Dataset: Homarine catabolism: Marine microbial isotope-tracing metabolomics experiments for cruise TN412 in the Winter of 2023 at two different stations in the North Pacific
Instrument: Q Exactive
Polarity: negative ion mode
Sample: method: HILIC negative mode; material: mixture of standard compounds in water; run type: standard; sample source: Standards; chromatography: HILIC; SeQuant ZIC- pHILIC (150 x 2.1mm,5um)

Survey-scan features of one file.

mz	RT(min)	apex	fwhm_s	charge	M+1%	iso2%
145.051	18.16	4.8e5	12	-	-	-
122.035	18.16	4.0e5	12	-	-	-
120.056	18.16	3.9e5	15	-	-	-
163.062	18.16	3.7e5	11	-	-	-
105.045	18.16	3.7e5	14	-	-	-
121.051	18.16	3.6e5	11	-	-	-
131.035	18.16	3.4e5	11	1	8	-
150.066	18.16	3.0e5	6	-	-	-
130.040	18.16	3.0e5	11	-	-	-
133.051	18.16	2.7e5	11	-	-	-
118.040	18.16	2.4e5	14	-	-	-
157.051	18.16	2.3e5	10	-	-	-
159.067	18.16	2.2e5	7	-	-	-
121.040	18.16	2.0e5	19	-	-	-
108.019	18.16	2.0e5	6	-	-	-
147.067	18.16	1.9e5	6	-	-	-
175.062	18.16	1.8e5	11	-	-	-
138.066	18.16	1.6e5	6	-	-	-
125.035	18.16	1.5e5	5	-	-	-
177.078	18.16	1.4e5	10	-	-	-
189.078	18.16	1.4e5	11	-	-	-
186.078	18.16	1.3e5	6	-	-	-
160.051	18.16	1.2e5	10	-	-	-
96.056	18.16	1.2e5	6	-	-	-
140.046	18.16	1.1e5	5	-	-	-
134.071	18.16	1.0e5	6	-	-	-
187.062	18.16	9.6e4	10	-	-	-
135.067	18.16	7.3e4	15	-	-	-
104.024	18.16	7.2e4	10	-	-	-
147.030	18.16	7.0e4	6	-	-	-
200.094	18.16	6.5e4	14	-	-	-
160.062	18.16	6.4e4	16	-	-	-
178.062	18.16	6.3e4	24	-	-	-
92.032	18.16	5.9e4	24	-	-	-
84.044	18.16	5.6e4	10	-	-	-
169.051	18.16	5.5e4	19	-	-	-
203.093	18.16	5.2e4	20	-	-	-
204.089	18.16	4.6e4	19	-	-	-
191.057	18.17	5.8e4	9	-	-	-
191.093	18.17	5.8e4	19	-	-	-
